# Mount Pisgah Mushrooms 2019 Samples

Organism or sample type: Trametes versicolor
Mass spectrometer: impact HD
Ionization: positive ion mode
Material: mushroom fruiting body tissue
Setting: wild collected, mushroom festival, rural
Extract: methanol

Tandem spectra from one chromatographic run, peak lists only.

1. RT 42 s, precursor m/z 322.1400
|mass/charge|rel. int.|
|---|---|
|82.9846|51|
|87.0158|60|
|88.0110|235|
|89.0161|31|
|98.0697|67|
|115.0157|73|
|133.0258|999|
|134.0283|31|
|144.0791|251|
|161.0238|50|
|176.9942|31|
|230.1232|32|
|258.1174|96|
|259.1226|58|
|276.1315|210|

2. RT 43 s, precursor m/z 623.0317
|mass/charge|rel. int.|
|---|---|
|289.9331|43|
|331.9449|104|
|351.9514|76|
|353.9459|45|
|373.9564|41|
|393.9633|209|
|413.9691|122|
|415.9657|117|
|455.9846|171|
|457.9774|50|
|475.9890|190|
|477.9862|331|
|540.0035|886|
|541.0056|98|
|558.0148|284|
|559.0184|39|
|623.0321|999|

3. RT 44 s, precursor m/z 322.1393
|mass/charge|rel. int.|
|---|---|
|72.9992|81|
|82.9819|69|
|87.0187|55|
|88.0104|245|
|88.9984|61|
|98.0683|100|
|100.9977|48|
|115.0146|55|
|130.9782|60|
|133.0257|999|
|144.0798|233|
|154.0313|59|
|168.0368|51|
|176.9889|60|
|258.1216|87|
|276.1276|160|
|277.1280|69|
|320.1897|48|

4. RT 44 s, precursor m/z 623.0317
|mass/charge|rel. int.|
|---|---|
|289.9316|60|
|290.9145|40|
|311.9369|39|
|331.9453|96|
|351.9521|86|
|353.9464|44|
|393.9632|214|
|395.9599|44|
|413.9717|119|
|415.9673|121|
|455.9828|190|
|457.9789|64|
|475.9902|192|
|477.9851|312|
|540.0041|944|
|541.0084|99|
|558.0152|294|
|623.0323|999|

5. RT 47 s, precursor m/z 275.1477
|mass/charge|rel. int.|
|---|---|
|70.0341|34|
|84.0518|34|
|84.9294|50|
|90.0277|117|
|98.0695|291|
|99.0670|43|
|158.0965|999|
|159.0988|59|
|181.0000|32|
|198.9205|33|

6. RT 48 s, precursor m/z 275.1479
|mass/charge|rel. int.|
|---|---|
|72.0496|46|
|86.0676|55|
|90.0265|49|
|98.0703|230|
|102.0283|68|
|104.0447|41|
|115.0622|37|
|147.0255|40|
|156.9596|42|
|158.0966|999|
|158.9061|40|
|159.1000|102|
|161.1116|35|
|172.1181|35|
|175.0905|49|
|191.0695|37|

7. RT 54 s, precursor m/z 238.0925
|mass/charge|rel. int.|
|---|---|
|103.0277|53|
|105.0437|256|
|115.0290|51|
|117.0322|130|
|119.0480|58|
|130.0415|153|
|132.0573|999|
|133.0605|67|
|135.0574|59|
|192.0838|321|

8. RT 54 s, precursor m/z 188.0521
|mass/charge|rel. int.|
|---|---|
|77.0106|37|
|84.0537|37|
|91.0258|231|
|115.0289|305|
|116.0328|46|
|117.0346|125|
|118.0410|999|
|119.0443|115|
|142.0422|284|
|143.0506|703|
|144.0568|223|
|146.0377|348|
|170.0387|155|

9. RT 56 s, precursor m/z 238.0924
|mass/charge|rel. int.|
|---|---|
|91.0263|33|
|103.0274|61|
|105.0436|248|
|115.0293|46|
|117.0321|132|
|119.0479|68|
|120.0555|31|
|130.0415|158|
|132.0572|999|
|133.0607|71|
|135.0574|53|
|192.0837|265|

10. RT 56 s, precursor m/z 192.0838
|mass/charge|rel. int.|
|---|---|
|77.0099|42|
|79.0254|73|
|91.0258|394|
|103.0274|309|
|104.0373|85|
|105.0434|922|
|106.0472|59|
|115.0276|199|
|117.0324|592|
|118.0391|193|
|119.0480|140|
|130.0417|588|
|131.0477|115|
|132.0569|999|
|133.0620|87|
|135.0196|35|
|135.0574|64|
|192.0831|78|

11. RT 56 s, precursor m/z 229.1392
|mass/charge|rel. int.|
|---|---|
|70.0348|185|
|86.0674|366|
|116.0451|999|
|117.0484|30|
|182.0616|31|

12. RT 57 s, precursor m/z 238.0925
|mass/charge|rel. int.|
|---|---|
|91.0264|41|
|103.0272|76|
|105.0438|284|
|115.0292|40|
|117.0321|121|
|119.0485|82|
|120.0557|51|
|130.0413|127|
|132.0572|999|
|133.0600|89|
|135.0567|54|
|192.0835|249|

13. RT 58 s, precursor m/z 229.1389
|mass/charge|rel. int.|
|---|---|
|70.0342|324|
|86.0670|399|
|97.9400|71|
|116.0453|999|
|151.0164|45|
|159.0116|46|

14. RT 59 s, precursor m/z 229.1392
|mass/charge|rel. int.|
|---|---|
|70.0338|504|
|84.9304|68|
|86.0675|568|
|116.0447|999|
|117.0517|71|
|131.0291|69|
|133.0075|61|
|163.9188|59|
|180.0649|55|

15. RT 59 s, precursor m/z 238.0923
|mass/charge|rel. int.|
|---|---|
|91.0291|34|
|103.0277|56|
|105.0433|205|
|115.0284|69|
|117.0336|118|
|119.0495|70|
|120.0572|33|
|130.0422|116|
|131.0473|37|
|132.0573|999|
|133.0612|102|
|135.0567|72|
|192.0836|285|
|193.0894|60|

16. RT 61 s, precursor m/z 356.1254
|mass/charge|rel. int.|
|---|---|
|86.0689|49|
|87.0173|51|
|95.0313|114|
|105.0472|48|
|115.0254|55|
|130.0420|135|
|132.0570|999|
|133.0262|442|
|133.0582|61|
|142.0634|90|
|144.0820|75|
|159.0960|58|
|178.0679|178|
|251.1624|467|
|252.1678|93|
|264.1105|62|
|292.1116|100|
|310.1219|139|
|310.2414|137|
|311.2351|45|

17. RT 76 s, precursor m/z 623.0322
|mass/charge|rel. int.|
|---|---|
|269.9234|44|
|289.9301|51|
|331.9440|100|
|351.9488|57|
|393.9646|189|
|413.9697|111|
|415.9677|100|
|455.9815|161|
|475.9890|178|
|477.9853|313|
|478.9858|38|
|540.0038|907|
|541.0087|88|
|558.0154|265|
|559.0145|40|
|623.0317|999|

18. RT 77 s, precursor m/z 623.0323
|mass/charge|rel. int.|
|---|---|
|289.9316|44|
|331.9444|81|
|351.9514|64|
|393.9625|155|
|413.9694|108|
|415.9663|96|
|455.9842|141|
|457.9806|41|
|475.9897|173|
|477.9868|277|
|540.0037|821|
|541.0048|78|
|558.0135|269|
|623.0319|999|

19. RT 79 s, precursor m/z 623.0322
|mass/charge|rel. int.|
|---|---|
|289.9333|42|
|331.9430|84|
|351.9496|72|
|393.9634|184|
|413.9699|111|
|415.9651|133|
|455.9838|160|
|457.9787|55|
|475.9902|199|
|477.9847|361|
|540.0049|922|
|541.0075|100|
|558.0147|310|
|623.0318|999|

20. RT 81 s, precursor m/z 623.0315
|mass/charge|rel. int.|
|---|---|
|287.9353|36|
|289.9323|48|
|331.9445|80|
|351.9518|58|
|353.9500|38|
|393.9630|163|
|395.9592|39|
|413.9711|119|
|415.9661|112|
|455.9826|169|
|457.9767|53|
|475.9904|157|
|477.9866|296|
|540.0042|826|
|541.0070|74|
|558.0153|251|
|623.0321|999|

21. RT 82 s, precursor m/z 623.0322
|mass/charge|rel. int.|
|---|---|
|289.9337|44|
|331.9442|100|
|351.9513|69|
|353.9469|45|
|393.9630|174|
|413.9717|117|
|415.9663|133|
|455.9807|146|
|457.9801|73|
|475.9893|184|
|477.9853|332|
|540.0037|884|
|541.0059|64|
|558.0145|250|
|623.0324|999|

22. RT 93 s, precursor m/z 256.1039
|mass/charge|rel. int.|
|---|---|
|86.0702|51|
|108.0201|81|
|109.0024|117|
|124.0152|151|
|126.0313|93|
|136.0174|408|
|146.0755|64|
|149.0381|219|
|150.0320|396|
|163.0448|44|
|175.0571|101|
|177.0620|50|
|178.0659|115|
|182.0224|43|
|192.0824|999|
|193.0889|131|
|194.9279|52|
|195.0327|44|
|195.0800|46|
|238.0918|477|
|239.0923|67|

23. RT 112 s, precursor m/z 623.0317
|mass/charge|rel. int.|
|---|---|
|289.9317|57|
|331.9422|92|
|351.9513|64|
|393.9637|149|
|413.9719|99|
|415.9666|97|
|455.9835|130|
|457.9818|56|
|475.9888|173|
|477.9852|365|
|540.0040|837|
|541.0062|87|
|558.0140|275|
|623.0316|999|

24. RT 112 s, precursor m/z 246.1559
|mass/charge|rel. int.|
|---|---|
|84.9993|999|
|103.0503|35|
|105.0435|55|
|120.0557|36|
|144.0795|142|
|146.0475|34|
|160.0279|34|
|187.0773|41|
|246.1538|112|

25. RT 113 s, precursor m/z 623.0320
|mass/charge|rel. int.|
|---|---|
|269.9239|49|
|289.9314|55|
|290.9156|40|
|331.9437|105|
|351.9518|61|
|353.9469|41|
|393.9643|183|
|413.9716|123|
|415.9661|120|
|455.9826|160|
|457.9775|48|
|475.9901|215|
|477.9849|316|
|478.9863|40|
|540.0039|865|
|541.0054|81|
|558.0146|246|
|623.0322|999|

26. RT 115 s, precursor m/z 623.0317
|mass/charge|rel. int.|
|---|---|
|289.9297|57|
|331.9447|112|
|351.9516|62|
|393.9627|157|
|413.9716|99|
|415.9658|121|
|455.9831|153|
|457.9783|44|
|475.9890|183|
|477.9855|330|
|478.9872|37|
|540.0041|838|
|541.0088|80|
|558.0174|229|
|623.0315|999|

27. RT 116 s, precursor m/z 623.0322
|mass/charge|rel. int.|
|---|---|
|289.9307|56|
|331.9434|107|
|351.9523|64|
|373.9566|40|
|393.9651|123|
|413.9731|98|
|415.9659|99|
|455.9822|144|
|457.9764|46|
|475.9889|180|
|477.9854|334|
|478.9834|39|
|540.0047|868|
|541.0076|97|
|558.0139|269|
|559.0193|42|
|623.0320|999|

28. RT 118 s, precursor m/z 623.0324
|mass/charge|rel. int.|
|---|---|
|289.9301|49|
|290.9169|39|
|329.9450|36|
|331.9442|87|
|351.9511|56|
|353.9474|39|
|373.9565|36|
|393.9634|182|
|413.9706|107|
|415.9642|106|
|455.9825|161|
|457.9812|42|
|475.9900|173|
|477.9860|302|
|540.0043|785|
|541.0079|78|
|558.0150|243|
|623.0323|999|

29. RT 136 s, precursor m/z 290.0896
|mass/charge|rel. int.|
|---|---|
|91.0260|388|
|103.0274|356|
|104.0334|54|
|107.0244|108|
|108.0267|58|
|109.0759|43|
|124.0148|197|
|129.0454|59|
|131.0245|56|
|135.0102|46|
|136.0182|54|
|156.0590|78|
|170.0764|48|
|180.0599|42|
|181.0467|48|
|199.0598|55|
|226.0711|999|
|227.0730|102|
|272.0794|873|
|273.0836|75|
|274.0891|40|
|290.0918|106|

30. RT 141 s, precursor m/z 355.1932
|mass/charge|rel. int.|
|---|---|
|70.0339|88|
|73.0328|76|
|86.0314|335|
|101.0331|362|
|113.0449|148|
|114.0296|278|
|116.0455|184|
|131.0587|999|
|149.0693|468|
|181.0787|70|
|185.1087|72|
|194.0629|89|
|198.1076|75|
|203.1210|89|
|226.1012|189|
|228.1185|99|
|243.1293|104|
|249.1331|223|
|261.1438|97|
|279.1523|89|
|343.1928|122|
|353.1719|88|

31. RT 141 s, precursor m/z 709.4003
|mass/charge|rel. int.|
|---|---|
|86.0324|131|
|86.0685|85|
|114.0300|78|
|131.0576|464|
|149.0693|147|
|203.1219|108|
|231.1215|72|
|243.1296|70|
|244.1131|112|
|249.1309|268|
|261.1420|90|
|343.1907|97|
|361.1990|352|
|379.2134|214|
|461.2599|181|
|479.2665|288|
|480.2639|79|
|609.3442|316|
|610.3527|135|
|622.0310|168|
|691.3868|120|
|709.3987|999|

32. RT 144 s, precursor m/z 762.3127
|mass/charge|rel. int.|
|---|---|
|414.1127|41|
|486.1729|203|
|487.1765|51|
|496.1566|32|
|512.1729|66|
|514.1694|999|
|515.1715|286|
|516.1740|46|
|532.1793|92|
|533.1806|37|
|662.2592|40|
|744.3004|68|
|760.3129|34|
|762.3117|446|

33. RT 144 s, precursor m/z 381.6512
|mass/charge|rel. int.|
|---|---|
|83.0195|213|
|101.0329|999|
|184.9838|248|
|222.0267|223|
|224.0408|315|
|236.0330|231|
|238.0537|283|
|239.0369|267|
|240.0382|414|
|240.0630|293|
|241.0470|944|
|242.0289|287|
|251.0307|339|
|254.0464|321|
|256.0356|225|
|256.0633|319|
|266.0456|253|
|267.0287|242|
|282.0410|258|
|284.0564|478|
|287.0522|277|
|338.1093|389|

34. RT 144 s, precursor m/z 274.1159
|mass/charge|rel. int.|
|---|---|
|84.0171|50|
|84.0536|41|
|86.0673|65|
|97.0024|102|
|98.0679|54|
|99.0136|62|
|114.0310|134|
|126.0310|128|
|128.0864|42|
|140.0490|43|
|154.0303|72|
|164.0881|64|
|168.0829|57|
|182.0982|999|
|183.1051|87|
|184.1031|46|
|200.1108|238|
|201.1091|56|
|202.1299|55|
|210.0922|47|
|228.1064|245|
|229.1049|41|

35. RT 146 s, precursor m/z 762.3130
|mass/charge|rel. int.|
|---|---|
|286.0580|33|
|414.1143|37|
|486.1730|249|
|487.1704|60|
|497.1464|37|
|512.1711|82|
|514.1688|999|
|515.1710|304|
|516.1731|63|
|532.1813|107|
|662.2570|53|
|744.2998|69|
|745.3054|36|
|760.3170|36|
|762.3109|387|

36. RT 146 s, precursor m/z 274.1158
|mass/charge|rel. int.|
|---|---|
|84.9306|38|
|86.0691|54|
|94.0392|36|
|96.0174|35|
|99.0169|112|
|108.0183|48|
|113.0198|109|
|114.0298|65|
|121.0404|32|
|126.0309|146|
|135.0554|39|
|140.0491|44|
|143.0939|42|
|146.0906|42|
|164.0859|79|
|182.0980|999|
|183.1043|41|
|200.1090|186|
|210.0986|66|
|210.1302|184|
|211.1322|40|
|228.1064|264|

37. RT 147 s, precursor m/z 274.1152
|mass/charge|rel. int.|
|---|---|
|86.0663|40|
|93.0416|52|
|95.0595|43|
|97.0013|107|
|99.0168|153|
|113.0227|85|
|114.0276|72|
|115.0311|42|
|126.0306|201|
|128.0852|45|
|140.0485|87|
|146.0954|93|
|154.0289|61|
|164.0895|92|
|172.0395|71|
|182.0988|999|
|183.1021|81|
|200.1103|211|
|201.1121|42|
|202.1252|50|
|210.1321|189|
|228.1059|320|

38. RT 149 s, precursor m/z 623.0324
|mass/charge|rel. int.|
|---|---|
|289.9318|48|
|331.9441|85|
|351.9505|49|
|393.9641|179|
|413.9713|99|
|415.9667|102|
|455.9828|140|
|457.9791|56|
|475.9896|188|
|477.9849|295|
|540.0047|805|
|541.0048|90|
|558.0161|262|
|623.0311|999|

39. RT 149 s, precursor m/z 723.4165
|mass/charge|rel. int.|
|---|---|
|86.0307|170|
|114.0290|71|
|131.0579|617|
|149.0701|86|
|213.1064|112|
|226.1040|95|
|228.1180|66|
|249.1286|131|
|261.1419|86|
|263.1467|133|
|343.1879|79|
|361.1988|308|
|375.2173|119|
|393.2282|77|
|461.2557|81|
|475.2715|276|
|479.2658|122|
|493.2852|302|
|494.2897|95|
|623.3622|244|
|705.4021|158|
|723.4131|999|

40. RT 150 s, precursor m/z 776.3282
|mass/charge|rel. int.|
|---|---|
|500.1884|184|
|501.1928|47|
|526.1912|63|
|528.1852|999|
|529.1882|299|
|530.1908|58|
|532.1816|66|
|758.3161|38|
|774.3309|34|
|776.3281|409|

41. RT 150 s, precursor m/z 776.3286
|mass/charge|rel. int.|
|---|---|
|500.1891|217|
|501.1949|48|
|511.1606|34|
|526.1891|92|
|528.1857|999|
|529.1884|292|
|530.1895|56|
|532.1805|71|
|758.3174|37|
|776.3283|414|

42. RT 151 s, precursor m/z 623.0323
|mass/charge|rel. int.|
|---|---|
|289.9326|57|
|290.9185|41|
|331.9444|96|
|351.9509|83|
|373.9531|39|
|393.9639|192|
|413.9708|114|
|415.9667|117|
|455.9843|151|
|457.9787|53|
|475.9904|163|
|477.9856|338|
|540.0043|921|
|541.0059|97|
|558.0133|304|
|623.0320|999|

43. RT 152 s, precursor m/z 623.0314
|mass/charge|rel. int.|
|---|---|
|269.9238|46|
|289.9319|58|
|329.9500|42|
|331.9429|119|
|333.9409|40|
|351.9510|83|
|373.9563|47|
|393.9633|218|
|395.9598|43|
|413.9703|125|
|415.9684|116|
|455.9829|213|
|457.9802|56|
|475.9890|200|
|477.9850|334|
|540.0031|966|
|541.0071|104|
|558.0154|298|
|623.0322|999|

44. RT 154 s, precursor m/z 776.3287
|mass/charge|rel. int.|
|---|---|
|428.1287|33|
|486.1727|51|
|500.1890|205|
|501.1916|60|
|510.1726|33|
|511.1613|35|
|512.1732|33|
|514.1691|327|
|515.1713|95|
|526.1895|69|
|528.1852|999|
|529.1880|279|
|530.1884|62|
|546.1974|126|
|547.1998|38|
|676.2756|36|
|758.3161|64|
|759.3159|34|
|774.3325|46|
|776.3274|597|

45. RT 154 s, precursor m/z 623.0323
|mass/charge|rel. int.|
|---|---|
|289.9316|63|
|331.9451|86|
|351.9509|56|
|393.9641|167|
|413.9708|126|
|415.9661|126|
|455.9812|157|
|457.9802|59|
|475.9897|167|
|477.9857|304|
|478.9848|40|
|540.0037|938|
|541.0038|91|
|558.0156|238|
|623.0315|999|

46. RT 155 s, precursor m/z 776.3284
|mass/charge|rel. int.|
|---|---|
|286.0585|30|
|297.0301|35|
|414.1140|57|
|486.1734|231|
|487.1778|58|
|496.1626|41|
|497.1443|31|
|500.1890|82|
|512.1735|76|
|514.1695|999|
|515.1722|285|
|516.1730|55|
|528.1852|327|
|529.1862|96|
|546.1975|141|
|676.2741|48|
|758.3132|53|
|774.3323|41|
|776.3273|511|

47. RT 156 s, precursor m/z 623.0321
|mass/charge|rel. int.|
|---|---|
|289.9311|39|
|331.9444|88|
|351.9525|63|
|393.9633|187|
|395.9591|46|
|413.9734|108|
|415.9663|108|
|455.9818|161|
|457.9815|45|
|475.9915|173|
|477.9863|328|
|540.0042|833|
|541.0089|90|
|558.0157|276|
|623.0322|999|

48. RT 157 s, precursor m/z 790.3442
|mass/charge|rel. int.|
|---|---|
|514.2064|191|
|515.2071|43|
|528.1866|159|
|529.1893|60|
|540.2034|88|
|542.2009|999|
|543.2039|300|
|544.2061|80|
|546.1970|83|
|547.2018|32|
|788.3456|60|
|790.3419|650|

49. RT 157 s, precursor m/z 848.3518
|mass/charge|rel. int.|
|---|---|
|226.0389|49|
|327.0936|43|
|336.0526|51|
|343.0872|65|
|511.1685|42|
|524.2148|46|
|532.1766|182|
|534.1891|40|
|542.1894|53|
|572.2194|71|
|586.1923|148|
|598.2021|62|
|600.1542|70|
|600.2087|999|
|601.2123|260|
|602.2180|54|
|644.0259|39|
|790.3451|103|
|812.3253|40|
|830.3403|49|
|832.3594|43|
|848.3552|495|

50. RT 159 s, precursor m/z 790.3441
|mass/charge|rel. int.|
|---|---|
|255.0645|36|
|500.1897|208|
|501.1926|57|
|511.1629|32|
|514.2062|189|
|515.2094|54|
|526.1883|65|
|528.1848|999|
|529.1871|273|
|530.1877|60|
|540.2056|53|
|542.2008|739|
|543.2027|235|
|544.2041|59|
|546.1962|132|
|547.2003|50|
|772.3321|52|
|788.3485|50|
|790.3431|750|

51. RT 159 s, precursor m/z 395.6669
|mass/charge|rel. int.|
|---|---|
|69.0390|350|
|86.0324|297|
|97.0378|364|
|101.0326|497|
|114.0291|432|
|131.0572|456|
|224.0439|277|
|236.0332|345|
|239.0351|269|
|240.0596|380|
|241.0510|259|
|251.0255|260|
|252.0296|282|
|253.0492|517|
|254.0562|382|
|255.0639|999|
|256.0585|395|
|263.1451|283|
|271.0615|285|
|281.0491|299|
|282.0416|284|
|352.1225|517|

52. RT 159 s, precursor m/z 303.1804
|mass/charge|rel. int.|
|---|---|
|84.0515|274|
|142.0621|118|
|143.0668|31|
|144.0798|999|
|145.0819|67|

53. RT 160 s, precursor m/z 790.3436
|mass/charge|rel. int.|
|---|---|
|500.1907|226|
|501.1936|87|
|511.1660|41|
|514.2045|38|
|526.1866|76|
|528.1845|999|
|529.1899|314|
|530.1900|54|
|542.2012|192|
|543.2044|51|
|546.1971|93|
|560.2162|41|
|772.3309|57|
|788.3426|48|
|790.3434|556|

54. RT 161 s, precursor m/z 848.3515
|mass/charge|rel. int.|
|---|---|
|228.0027|44|
|241.0459|49|
|311.0567|92|
|329.0692|94|
|511.1613|99|
|528.1949|38|
|544.2122|39|
|546.1955|347|
|547.1861|63|
|556.1829|48|
|558.2026|73|
|572.2087|84|
|582.1945|41|
|586.1934|394|
|587.1940|132|
|588.1915|52|
|598.2088|88|
|600.2075|999|
|601.2115|365|
|830.3441|88|
|846.3561|76|
|848.3488|851|

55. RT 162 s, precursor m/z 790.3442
|mass/charge|rel. int.|
|---|---|
|411.1037|32|
|500.1895|211|
|501.1939|56|
|510.1738|39|
|511.1603|32|
|526.1908|75|
|528.1855|999|
|529.1881|280|
|530.1904|55|
|560.2112|88|
|772.3316|38|
|788.3498|35|
|790.3441|486|

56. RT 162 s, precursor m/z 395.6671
|mass/charge|rel. int.|
|---|---|
|69.0389|283|
|86.0317|328|
|97.0373|780|
|101.0318|296|
|114.0290|295|
|131.0572|558|
|192.0834|306|
|238.0453|308|
|241.0458|451|
|251.0245|300|
|252.0299|369|
|253.0466|369|
|254.0506|372|
|255.0627|999|
|256.0539|683|
|263.1469|260|
|269.0458|301|
|271.0589|275|
|281.0454|246|
|283.0617|304|
|284.0601|421|
|352.1242|334|

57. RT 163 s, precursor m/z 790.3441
|mass/charge|rel. int.|
|---|---|
|236.0234|35|
|500.1928|274|
|501.1942|75|
|511.1648|33|
|514.1736|80|
|526.1932|67|
|528.1837|999|
|529.1875|378|
|530.1905|60|
|541.1678|39|
|542.1656|81|
|543.1675|37|
|546.2031|31|
|560.2106|93|
|772.3337|51|
|788.3442|73|
|788.4230|50|
|790.3422|468|

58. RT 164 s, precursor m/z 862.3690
|mass/charge|rel. int.|
|---|---|
|325.0743|47|
|343.0848|141|
|511.1592|73|
|525.1714|82|
|546.1991|335|
|547.1991|121|
|572.2110|63|
|586.2332|60|
|587.2320|39|
|598.2116|68|
|600.2093|794|
|601.2119|273|
|602.2094|52|
|612.2260|68|
|614.2251|999|
|615.2263|290|
|616.2259|63|
|773.3318|63|
|844.3618|40|
|845.3577|40|
|860.3644|79|
|862.3680|841|

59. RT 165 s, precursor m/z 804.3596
|mass/charge|rel. int.|
|---|---|
|514.2061|208|
|515.2100|55|
|540.2030|86|
|542.2014|999|
|543.2034|305|
|544.2062|53|
|560.2134|93|
|802.3647|41|
|804.3592|523|

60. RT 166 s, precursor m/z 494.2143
|mass/charge|rel. int.|
|---|---|
|115.9918|183|
|133.0782|141|
|142.0107|90|
|143.9893|137|
|145.0379|79|
|151.0890|304|
|158.0981|59|
|162.0013|999|
|163.0013|52|
|163.9969|62|
|169.1012|246|
|179.0276|47|
|227.0953|135|
|244.1224|47|
|245.1071|376|
|247.1060|47|
|262.1276|57|
|348.1393|111|
|349.1450|59|
|362.1710|43|
|365.1628|84|
|419.1748|99|

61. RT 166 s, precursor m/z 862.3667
|mass/charge|rel. int.|
|---|---|
|239.1149|56|
|329.0760|51|
|500.1550|41|
|511.1549|50|
|542.2088|36|
|546.1944|67|
|560.2190|217|
|561.2178|59|
|572.2212|97|
|598.2142|110|
|600.2096|999|
|601.2092|338|
|602.2219|94|
|612.2286|39|
|614.2252|242|
|615.2267|76|
|617.2214|40|
|762.3214|68|
|844.3525|60|
|845.3486|41|
|860.3633|45|
|862.3682|810|

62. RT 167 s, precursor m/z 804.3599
|mass/charge|rel. int.|
|---|---|
|514.2054|237|
|515.2099|64|
|525.1754|31|
|528.1840|51|
|540.2065|84|
|542.2014|999|
|543.2034|319|
|544.2043|56|
|560.2120|86|
|561.2137|31|
|804.3595|425|

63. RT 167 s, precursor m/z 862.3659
|mass/charge|rel. int.|
|---|---|
|312.0667|31|
|329.0653|40|
|511.1572|61|
|527.1937|32|
|560.2094|227|
|561.2180|95|
|572.2137|85|
|598.2205|83|
|600.2085|999|
|601.2108|327|
|602.2120|39|
|614.2200|54|
|844.3575|40|
|845.3560|42|
|860.3662|96|
|862.3665|588|
